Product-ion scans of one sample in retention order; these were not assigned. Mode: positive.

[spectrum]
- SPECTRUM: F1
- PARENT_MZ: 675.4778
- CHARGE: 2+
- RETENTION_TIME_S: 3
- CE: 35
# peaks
* 173.4598, 100
* 372.8409, 15
* 623.6149, 15
* 178.6182, 15
* 433.6474, 14
* 519.8433, 14
* 718.8458, 14
* 919.0402, 14
* 189.8253, 13
* 234.1169, 13
* 230.2485, 13
* 193.1205, 12
* 169.3789, 11
* 121.3262, 11
* 126.3703, 10
* 131.6336, 9
* 119.5594, 8

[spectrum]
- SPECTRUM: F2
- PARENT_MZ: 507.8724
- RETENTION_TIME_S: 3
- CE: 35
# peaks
* 89.0597, 100
* 267.1342, 56
* 133.0861, 55
* 311.0062, 54
* 455.2841, 52
* 96.0127, 51

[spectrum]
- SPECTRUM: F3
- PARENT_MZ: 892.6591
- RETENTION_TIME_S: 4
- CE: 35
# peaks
* 133.0862, 100
* 211.1201, 98
* 354.9654, 94
* 254.1149, 84
* 157.1460, 67

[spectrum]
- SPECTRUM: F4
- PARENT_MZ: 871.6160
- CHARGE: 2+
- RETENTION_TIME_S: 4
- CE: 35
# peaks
* 173.4626, 100
* 173.4532, 20
* 1080.6460, 12
* 1707.8025, 11
* 918.7325, 10
* 521.3715, 10
* 610.1254, 10
* 218.2506, 9
* 502.4009, 9
* 246.3347, 9
* 193.3005, 9
* 201.8544, 8
* 296.3063, 8
* 198.1748, 8
* 168.4608, 8
* 174.8048, 7

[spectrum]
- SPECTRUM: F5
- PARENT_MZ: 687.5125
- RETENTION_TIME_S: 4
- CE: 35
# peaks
* 89.0598, 100
* 221.1398, 51
* 87.0443, 49
* 615.2335, 41
* 232.7802, 40
* 521.9148, 40
* 344.3600, 39
* 123.8333, 39
* 137.8767, 38
* 576.9553, 38
* 170.8653, 37
* 124.0610, 36

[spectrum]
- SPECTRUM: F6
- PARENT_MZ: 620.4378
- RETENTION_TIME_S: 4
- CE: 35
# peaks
* 620.4431, 100
* 133.0861, 31
* 89.0597, 27
* 603.4114, 27
* 277.2167, 23
* 233.1907, 21
* 177.1127, 15
* 165.0917, 11
* 108.0699, 10
* 375.3042, 10
* 147.0804, 9
* 174.9005, 9
* 270.8328, 9

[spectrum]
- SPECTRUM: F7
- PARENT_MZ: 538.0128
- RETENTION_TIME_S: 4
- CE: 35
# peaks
* 89.0597, 100
* 133.0861, 59
* 177.1132, 49
* 129.9557, 44
* 74.1054, 42
* 163.0464, 41

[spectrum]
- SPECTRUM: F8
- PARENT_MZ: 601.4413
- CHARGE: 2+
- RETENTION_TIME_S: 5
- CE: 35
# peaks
* 173.4564, 100
* 133.0860, 68
* 173.4659, 51
* 417.2623, 21
* 593.9250, 20
* 416.2587, 19
* 1000.8915, 17
* 973.9968, 15
* 1042.4263, 15
* 396.4339, 15
* 326.1125, 14
* 392.0509, 13
* 199.0175, 12
* 129.2489, 11
* 121.0097, 9
* 117.1732, 9

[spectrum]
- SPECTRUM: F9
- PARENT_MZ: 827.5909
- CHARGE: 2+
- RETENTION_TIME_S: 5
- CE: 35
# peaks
* 173.4610, 100
* 509.1822, 9
* 190.4778, 8
* 1250.3959, 8
* 614.4775, 8
* 225.4432, 8
* 341.4948, 8
* 187.7325, 8
* 316.6616, 8
* 284.6144, 7
* 203.4319, 7
* 148.5664, 7
* 167.4317, 7
* 215.6275, 7
* 194.5793, 7
* 139.3927, 5
* 144.7204, 5

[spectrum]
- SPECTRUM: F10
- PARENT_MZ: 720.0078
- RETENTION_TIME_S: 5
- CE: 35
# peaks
* 89.0602, 100
* 463.5625, 49
* 460.9521, 47
* 160.8259, 46
* 133.0870, 46
* 460.3451, 46
* 593.5640, 44
* 119.0975, 42
* 87.0444, 42
* 102.8913, 41
* 102.8773, 40
* 117.0325, 40

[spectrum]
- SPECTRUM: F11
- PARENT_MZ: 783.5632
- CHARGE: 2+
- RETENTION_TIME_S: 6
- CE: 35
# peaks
* 173.4584, 100
* 1182.3953, 16
* 552.0714, 16
* 330.9063, 15
* 719.2300, 14
* 306.9982, 13
* 308.2391, 13
* 458.7201, 12
* 258.9070, 12
* 320.0967, 12
* 243.6753, 12
* 334.6029, 11
* 141.3890, 11
* 178.8760, 10
* 143.1168, 10
* 146.9457, 9
* 158.0531, 9
* 163.1494, 9

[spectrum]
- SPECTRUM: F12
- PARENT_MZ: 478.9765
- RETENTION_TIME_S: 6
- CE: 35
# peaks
* 89.0600, 100
* 468.3059, 86
* 169.0206, 73
* 357.6617, 72
* 292.7328, 70
* 182.0552, 60

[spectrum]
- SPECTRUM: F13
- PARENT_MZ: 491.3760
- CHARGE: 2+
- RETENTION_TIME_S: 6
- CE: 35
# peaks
* 173.4561, 100
* 173.4657, 80
* 493.3149, 48
* 288.9228, 31
* 356.8499, 25
* 133.0860, 24
* 484.3572, 21
* 449.7730, 21
* 501.9672, 21
* 557.5900, 20
* 370.0842, 20
* 331.4126, 18
* 198.9155, 18
* 172.8741, 17
* 183.2348, 17
* 149.9798, 15
* 155.3490, 14
* 168.7193, 14
* 161.4158, 14
* 134.8349, 14
* 130.0171, 13
* 103.5824, 13
* 112.1987, 13
* 125.7101, 12
* 119.0650, 12
* 119.8844, 11
* 110.8615, 11

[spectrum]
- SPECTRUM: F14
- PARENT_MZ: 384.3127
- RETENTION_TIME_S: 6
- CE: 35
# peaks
* 117.0911, 100
* 175.1329, 71
* 103.0391, 69
* 164.9205, 60
* 99.9570, 45
* 201.1434, 43
* 243.1064, 43
* 67.8854, 42
* 106.9229, 42

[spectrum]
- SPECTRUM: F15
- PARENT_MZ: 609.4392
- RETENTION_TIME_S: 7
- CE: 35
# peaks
* 89.0598, 100
* 558.2401, 83
* 471.1225, 77
* 118.0040, 75
* 412.8599, 75

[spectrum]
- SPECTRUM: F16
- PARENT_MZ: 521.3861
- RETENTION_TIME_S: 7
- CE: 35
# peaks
* 89.0598, 100
* 133.0864, 75
* 353.8467, 47
* 403.3619, 43
* 271.7262, 42
* 343.2986, 42
* 125.8678, 42
* 73.9371, 41

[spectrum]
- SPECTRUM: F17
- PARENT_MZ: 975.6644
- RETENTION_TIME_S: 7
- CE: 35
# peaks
* 715.6340, 100
* 715.3654, 82
* 335.1005, 79
* 730.6716, 77
* 704.1635, 75
* 419.3526, 74
* 327.0247, 68
* 156.9297, 56
* 110.0799, 48

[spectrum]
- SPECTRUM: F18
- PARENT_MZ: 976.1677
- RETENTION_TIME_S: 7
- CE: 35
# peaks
* 887.1993, 100
* 709.6229, 90
* 532.6314, 88
* 793.1281, 79
* 684.4730, 74
* 344.3629, 71
* 135.9328, 67
* 136.0019, 56
* 142.1585, 56

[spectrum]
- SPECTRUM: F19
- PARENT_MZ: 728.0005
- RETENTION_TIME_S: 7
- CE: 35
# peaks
* 479.0897, 100
* 89.0603, 95
* 674.5516, 76
* 129.1045, 75
* 177.1148, 74
* 232.8243, 74
* 121.9848, 70
* 296.8139, 67
* 207.2195, 65
* 178.8334, 64
* 299.1717, 61

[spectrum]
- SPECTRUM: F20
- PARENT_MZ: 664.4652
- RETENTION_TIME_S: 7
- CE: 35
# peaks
* 664.4686, 100
* 89.0598, 40
* 552.3335, 31
* 608.3962, 26
* 496.2715, 24
* 647.4384, 21
* 87.0442, 20
* 133.0860, 19
* 495.2698, 18
* 440.2069, 18
* 277.2160, 17
* 233.1908, 16
* 243.9208, 15
* 384.1451, 14
* 454.7265, 14
* 226.1104, 14
* 521.1550, 13
* 314.3582, 12
* 469.0714, 11
* 174.9214, 11
* 176.8740, 11

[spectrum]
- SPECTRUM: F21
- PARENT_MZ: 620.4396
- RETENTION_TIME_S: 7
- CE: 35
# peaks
* 620.4417, 100
* 89.0597, 32
* 133.0860, 30
* 603.4108, 29
* 277.2170, 23
* 233.1899, 21
* 429.1400, 12
* 582.8229, 12
* 76.9674, 12
* 77.9064, 11

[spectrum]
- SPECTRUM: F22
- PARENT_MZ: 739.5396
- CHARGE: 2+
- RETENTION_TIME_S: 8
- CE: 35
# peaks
* 173.4653, 100
* 173.4555, 99
* 746.5560, 28
* 177.4729, 28
* 1262.4648, 26
* 936.8377, 26
* 273.6872, 25
* 492.3969, 24
* 191.4665, 23
* 176.0713, 22
* 208.2769, 21
* 150.8346, 21
* 136.4729, 20
* 173.5666, 20
* 147.6804, 20
* 162.9244, 20
* 133.5793, 19
* 133.0860, 17
* 150.8277, 17
* 128.9676, 17

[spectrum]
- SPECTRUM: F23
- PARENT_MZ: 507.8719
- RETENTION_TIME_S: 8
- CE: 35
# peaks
* 89.0599, 100
* 133.0864, 91
* 385.7296, 55
* 73.0289, 48
* 121.9817, 44
* 460.6943, 43
* 271.7152, 43
* 99.9189, 42
* 149.0148, 40

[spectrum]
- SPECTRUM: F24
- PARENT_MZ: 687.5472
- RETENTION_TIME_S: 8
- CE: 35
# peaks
* 89.0598, 100
* 133.0860, 59
* 687.5479, 55
* 617.0819, 40
* 471.7759, 35
* 640.9205, 34
* 125.9232, 33
* 97.9832, 33
* 143.0469, 31
* 370.7230, 31
* 149.9643, 30
* 297.1516, 30
* 102.0987, 29
* 87.9567, 29
* 86.9338, 29

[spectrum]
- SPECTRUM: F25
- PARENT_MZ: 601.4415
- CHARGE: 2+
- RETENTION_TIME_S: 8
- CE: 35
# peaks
* 173.4642, 100
* 133.0861, 57
* 173.4552, 54
* 177.1123, 21
* 173.4491, 15
* 490.7160, 15
* 363.0105, 14
* 343.9782, 14
* 476.7560, 13
* 270.0094, 12
* 264.5296, 11
* 142.6472, 11
* 178.6029, 11
* 173.3218, 11
* 154.3814, 10
* 138.2658, 9
* 119.0468, 8
* 115.6548, 8
* 119.0615, 8

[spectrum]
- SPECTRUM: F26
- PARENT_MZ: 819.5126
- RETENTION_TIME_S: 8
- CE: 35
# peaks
* 641.6500, 100
* 416.2870, 93
* 363.8615, 88
* 701.1942, 87
* 331.7194, 86
* 321.7975, 85
* 133.0859, 76
* 213.7543, 74
* 144.0562, 67

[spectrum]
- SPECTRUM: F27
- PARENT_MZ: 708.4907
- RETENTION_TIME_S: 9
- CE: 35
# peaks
* 663.4604, 100
* 708.4998, 97
* 495.2721, 76
* 607.3986, 68
* 439.2070, 33
* 133.0867, 30
* 551.3316, 29
* 89.0602, 29
* 383.1435, 28
* 277.2178, 19
* 235.2299, 16
* 685.3723, 13
* 139.0335, 13

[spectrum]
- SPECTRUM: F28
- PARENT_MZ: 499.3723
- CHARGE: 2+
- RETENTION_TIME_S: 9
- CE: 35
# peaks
* 173.4589, 100
* 294.8786, 26
* 164.9207, 21
* 173.4677, 20
* 362.8665, 19
* 779.7936, 15
* 569.7720, 13
* 627.9285, 12
* 906.0482, 11
* 600.1634, 11
* 292.1127, 10
* 378.8199, 10
* 129.4617, 10
* 133.0863, 10
* 178.5473, 10
* 318.5037, 10
* 293.9548, 9
* 272.0206, 9
* 215.7920, 9
* 195.8139, 9
* 161.0183, 9
* 134.2094, 9
* 152.5732, 8
* 144.7785, 8
* 115.1139, 7
* 133.5777, 7
* 118.9166, 6
* 121.5397, 6
* 121.1107, 6
* 102.8313, 6

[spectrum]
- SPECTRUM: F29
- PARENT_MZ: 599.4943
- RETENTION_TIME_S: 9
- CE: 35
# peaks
* 173.4643, 100
* 173.4549, 52
* 89.0597, 49
* 133.0862, 43
* 101.4699, 20
* 127.8961, 18
* 86.7086, 18
* 139.3741, 17
* 93.6775, 16
* 166.3547, 16
* 76.8683, 15

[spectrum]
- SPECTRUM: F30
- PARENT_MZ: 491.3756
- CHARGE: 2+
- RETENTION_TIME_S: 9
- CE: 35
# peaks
* 173.4593, 100
* 177.1125, 33
* 133.0859, 29
* 943.8403, 12
* 221.1391, 12
* 356.8499, 11
* 960.0250, 11
* 288.9225, 10
* 917.7982, 10
* 507.0753, 9
* 196.9665, 9
* 307.9850, 9
* 252.7379, 8
* 121.4476, 8
* 152.9856, 8
* 139.3290, 8
* 99.0759, 5
* 97.5208, 5
* 102.5694, 5

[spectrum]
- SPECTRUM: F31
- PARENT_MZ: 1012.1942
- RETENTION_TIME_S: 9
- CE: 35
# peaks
* 707.5308, 100
* 843.1060, 100
* 694.4587, 98
* 436.0657, 97
* 430.8986, 92
* 814.9089, 86
* 365.0976, 84
* 483.5616, 78
* 228.1380, 77
* 175.0361, 72
* 116.1285, 51
* 101.8638, 48

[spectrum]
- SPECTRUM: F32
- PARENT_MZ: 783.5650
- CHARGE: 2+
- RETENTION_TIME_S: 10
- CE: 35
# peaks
* 173.4593, 100
* 1522.0543, 16
* 1521.0315, 12
* 938.9464, 8
* 836.3301, 8
* 133.0864, 8
* 458.9804, 7
* 1054.9240, 7
* 611.0007, 7
* 852.1689, 7
* 386.5265, 7
* 211.2352, 6
* 220.7851, 6
* 323.4510, 6
* 166.7527, 6
* 144.2723, 5
* 173.2924, 5
* 205.8014, 5

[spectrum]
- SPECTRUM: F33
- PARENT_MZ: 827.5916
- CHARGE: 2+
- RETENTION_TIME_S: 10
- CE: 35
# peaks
* 173.4596, 100
* 1609.0887, 8
* 339.7380, 7
* 464.5505, 7
* 465.5571, 7
* 605.1760, 6
* 192.8925, 6
* 217.1804, 6
* 166.6622, 6
* 168.3582, 6
* 180.9670, 6
* 144.8627, 5
* 150.7643, 5
* 136.6129, 5

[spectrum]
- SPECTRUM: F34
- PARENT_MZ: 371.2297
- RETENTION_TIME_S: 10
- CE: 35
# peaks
* 129.0550, 100
* 101.0600, 75
* 89.0599, 72
* 288.1312, 68
* 224.9083, 63
* 80.9836, 55
* 71.0607, 53

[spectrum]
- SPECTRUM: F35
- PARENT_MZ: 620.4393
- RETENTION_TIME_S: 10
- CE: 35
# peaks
* 620.4422, 100
* 89.0598, 25
* 133.0859, 23
* 277.2167, 22
* 603.4105, 21
* 233.1903, 13
* 177.1122, 11
* 422.6932, 10
* 221.0083, 9
* 89.0627, 8
* 87.1019, 8
* 272.8802, 8
* 313.2894, 8
* 147.0806, 7
* 195.9106, 7

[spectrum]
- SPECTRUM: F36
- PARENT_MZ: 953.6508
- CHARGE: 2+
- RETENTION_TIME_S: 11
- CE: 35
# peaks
* 173.4597, 100
* 983.2880, 10
* 259.2576, 9
* 948.3371, 8
* 587.5710, 8
* 216.5551, 8
* 237.4193, 8
* 198.8719, 7
* 162.5972, 7
* 153.1768, 6

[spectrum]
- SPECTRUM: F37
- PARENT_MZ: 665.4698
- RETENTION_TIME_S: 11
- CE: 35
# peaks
* 89.0598, 100
* 133.0859, 98
* 665.4789, 62
* 384.3448, 37
* 177.1122, 37
* 162.1338, 28
* 88.9045, 28
* 342.2961, 26

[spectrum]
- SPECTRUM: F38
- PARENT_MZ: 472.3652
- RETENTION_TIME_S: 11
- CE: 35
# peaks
* 89.0599, 100
* 103.0391, 95
* 133.0859, 67
* 457.7721, 53
* 73.0216, 51

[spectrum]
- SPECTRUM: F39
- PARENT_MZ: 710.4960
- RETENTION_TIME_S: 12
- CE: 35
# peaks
* 89.0603, 100
* 87.0445, 66
* 133.0871, 61
* 345.3112, 56
* 303.9563, 53
* 332.3285, 50
* 651.5936, 48
* 308.3535, 42
* 410.6574, 42

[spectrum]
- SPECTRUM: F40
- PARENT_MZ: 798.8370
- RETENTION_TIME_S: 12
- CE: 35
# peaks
* 328.7849, 100
* 274.1990, 96
* 188.9181, 91
* 130.8518, 79
* 175.8340, 79
* 119.0810, 68
* 102.0946, 62
* 89.0598, 60

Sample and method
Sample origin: Homo sapiens
MS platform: Obitrap ID-X Tribrid
Run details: method: reversed-phase C18, positive ESI, lipidomics; decomposition stage: Skeletonised; time: 219 days post-mortem; clinical group: deceased body donor; material: tibial bone
Title: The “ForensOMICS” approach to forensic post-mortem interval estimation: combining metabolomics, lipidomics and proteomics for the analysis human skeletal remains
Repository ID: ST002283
